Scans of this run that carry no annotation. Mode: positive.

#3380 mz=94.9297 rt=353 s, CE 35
20-100%: 53.9666; 87.9131; 57.0211

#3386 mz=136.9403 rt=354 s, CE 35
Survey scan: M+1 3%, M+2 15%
20-100%: 119.0356; 52.0583; 81.0701; 61.9516; 104.1058; 78.1015

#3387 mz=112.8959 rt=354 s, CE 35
20-100%: 112.8959; 92.0997; 100.9101

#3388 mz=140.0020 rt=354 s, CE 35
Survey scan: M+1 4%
20-100%: 81.0450; 109.5333; 79.1752; 69.0338; 66.5700; 107.3787; 62.5931; 74.1125

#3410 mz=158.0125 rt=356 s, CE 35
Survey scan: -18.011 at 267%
20-100%: 58.0655; 84.0812; 55.8920; 69.9569

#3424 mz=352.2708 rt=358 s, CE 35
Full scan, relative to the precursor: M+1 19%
20-100%: 352.2719
5-20%: 253.2029; 100.0760; 112.8962; 253.1404; 51.0065; 57.0082; 64.0030; 111.9904

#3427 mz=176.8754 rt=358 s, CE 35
20-100%: 176.8757; 118.0867; 64.9200; 101.0365

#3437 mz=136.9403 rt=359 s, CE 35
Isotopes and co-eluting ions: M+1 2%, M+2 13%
20-100%: 119.0356; 94.0404; 81.0704; 67.9846; 119.9753; 90.9103; 76.8712; 120.0391

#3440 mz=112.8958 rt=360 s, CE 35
20-100%: 70.0655; 59.5184; 101.8283; 81.5608; 85.3742; 66.2537; 80.5670; 56.9944

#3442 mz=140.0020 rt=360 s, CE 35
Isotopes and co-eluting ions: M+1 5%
20-100%: 81.0450; 69.0339; 58.9254; 78.9684; 64.9193

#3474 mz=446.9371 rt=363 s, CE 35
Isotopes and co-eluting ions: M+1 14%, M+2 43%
20-100%: 261.9291
5-20%: 446.9399; 212.8433; 84.9071; 99.0445; 58.9132; 254.1891
0-5%: 132.0411; 67.9173; 65.9195

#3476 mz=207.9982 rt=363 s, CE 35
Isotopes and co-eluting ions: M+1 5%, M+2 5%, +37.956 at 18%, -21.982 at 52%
20-100%: 147.0852; 146.0818; 86.0605; 148.0860; 207.9989; 77.0960; 149.0602; 126.0550; 134.9291; 99.0484

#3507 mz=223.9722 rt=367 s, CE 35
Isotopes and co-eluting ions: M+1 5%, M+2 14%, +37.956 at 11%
20-100%: 160.0462; 223.9736; 53.0337; 164.8045; 97.9503; 112.8533

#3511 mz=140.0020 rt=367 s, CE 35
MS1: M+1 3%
20-100%: 98.9846; 64.4433; 51.1305; 82.4447; 89.6894; 83.0085

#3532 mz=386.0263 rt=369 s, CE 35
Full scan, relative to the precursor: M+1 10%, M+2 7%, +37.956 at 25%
20-100%: 386.0305; 316.8013; 64.0842; 110.8478; 141.8715; 57.0804

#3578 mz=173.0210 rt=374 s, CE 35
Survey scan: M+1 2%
20-100%: 98.9847; 70.0656
0-5%: 75.0443

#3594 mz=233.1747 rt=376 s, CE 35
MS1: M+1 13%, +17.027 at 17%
20-100%: 57.0339; 59.0495; 173.5471
5-20%: 70.0654; 197.6545; 64.6106; 59.4595; 103.2542; 78.2169; 152.3111; 220.3309; 113.3608; 78.2603; 75.2412; 110.4723; 113.4912

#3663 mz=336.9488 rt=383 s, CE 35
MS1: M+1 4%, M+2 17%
20-100%: 174.8966; 336.9500; 103.0757; 318.9380; 57.0702; 156.8862; 59.0494; 285.2117; 228.7349; 71.0858; 219.2375; 112.0508; 82.0696

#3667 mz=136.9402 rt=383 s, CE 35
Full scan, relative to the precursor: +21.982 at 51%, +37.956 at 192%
20-100%: 119.0356; 67.0295

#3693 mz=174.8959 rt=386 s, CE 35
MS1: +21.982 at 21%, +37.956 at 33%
20-100%: 84.0813; 97.9058; 83.0153; 131.9965; 117.9520; 172.0245; 60.8913; 147.1246; 80.9659

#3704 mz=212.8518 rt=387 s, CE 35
20-100%: 212.8529; 150.0025; 94.9303; 156.0455
5-20%: 149.9792; 149.9947; 164.1626; 67.9031; 149.9718; 125.9919

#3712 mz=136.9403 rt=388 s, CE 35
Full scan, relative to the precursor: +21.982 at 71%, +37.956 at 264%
20-100%: 81.0702; 119.0355

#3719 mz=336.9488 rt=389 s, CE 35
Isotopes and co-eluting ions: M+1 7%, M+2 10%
20-100%: 59.0494; 103.0758; 336.9502; 174.8972; 57.0703; 71.0857; 169.9225; 86.8798; 85.1016; 53.9964

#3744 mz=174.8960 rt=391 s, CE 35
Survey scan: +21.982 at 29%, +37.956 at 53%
20-100%: 54.6369; 78.0871; 106.1913; 61.1411; 53.2236; 113.7186; 61.1432; 107.9140; 51.0437; 52.4072

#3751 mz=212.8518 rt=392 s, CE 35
20-100%: 212.8527; 94.9299
5-20%: 158.1600; 180.9280

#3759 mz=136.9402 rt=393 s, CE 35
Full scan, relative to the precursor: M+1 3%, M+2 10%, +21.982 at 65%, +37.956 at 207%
20-100%: 119.0358; 81.0702; 54.0816

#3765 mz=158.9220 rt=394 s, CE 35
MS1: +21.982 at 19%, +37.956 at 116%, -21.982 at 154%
20-100%: 72.0560; 57.0702; 89.1067; 141.9865; 72.0811; 86.0980

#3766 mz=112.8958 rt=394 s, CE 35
20-100%: 52.7336; 53.6837; 68.5218; 57.3221; 56.9819; 66.1126; 65.7205; 94.3818; 63.3750; 66.3411

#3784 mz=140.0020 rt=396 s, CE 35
20-100%: 69.0338; 98.9848; 94.0476; 112.0999; 73.9548

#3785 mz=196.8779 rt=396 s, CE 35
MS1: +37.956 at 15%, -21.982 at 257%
20-100%: 196.8781; 79.8910; 90.0222; 64.9502

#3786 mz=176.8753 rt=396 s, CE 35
20-100%: 176.8758; 118.0868; 104.9068; 62.9555

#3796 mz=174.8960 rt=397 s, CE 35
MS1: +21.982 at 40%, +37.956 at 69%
20-100%: 100.0762; 60.9098; 99.8716; 70.0745

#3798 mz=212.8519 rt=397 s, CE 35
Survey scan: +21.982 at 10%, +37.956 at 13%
20-100%: 212.8525
5-20%: 161.6936; 70.9186; 113.5697; 90.9880; 55.1356

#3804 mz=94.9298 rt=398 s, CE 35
20-100%: 59.4762; 89.1557; 83.7757; 67.2954; 88.2775

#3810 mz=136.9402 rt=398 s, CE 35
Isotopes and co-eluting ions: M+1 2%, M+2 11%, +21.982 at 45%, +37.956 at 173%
20-100%: 119.0354; 81.0703; 110.0353; 88.0932; 77.9584

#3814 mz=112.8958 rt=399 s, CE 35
20-100%: 50.8874; 71.5294; 57.1361; 59.7590; 65.0509; 104.9113; 58.7781

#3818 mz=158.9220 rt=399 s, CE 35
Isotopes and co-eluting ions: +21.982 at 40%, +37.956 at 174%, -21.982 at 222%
20-100%: 59.3276; 138.2004; 60.0315; 98.8351; 134.7097; 84.3238; 66.1866

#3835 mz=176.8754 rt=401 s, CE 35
20-100%: 176.8760; 118.0447; 64.9252; 156.0340
5-20%: 132.9357

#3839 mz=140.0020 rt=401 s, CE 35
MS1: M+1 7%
20-100%: 87.5490; 118.7439; 69.0338; 70.3478; 129.9262; 62.1443; 51.8269; 62.6440

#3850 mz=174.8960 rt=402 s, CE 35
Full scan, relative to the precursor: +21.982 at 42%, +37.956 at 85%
20-100%: 100.0763; 58.0654; 141.0906
5-20%: 156.0309

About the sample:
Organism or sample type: Vibrio cholerae
MS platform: Thermo Fusion Orbitrap
Sample: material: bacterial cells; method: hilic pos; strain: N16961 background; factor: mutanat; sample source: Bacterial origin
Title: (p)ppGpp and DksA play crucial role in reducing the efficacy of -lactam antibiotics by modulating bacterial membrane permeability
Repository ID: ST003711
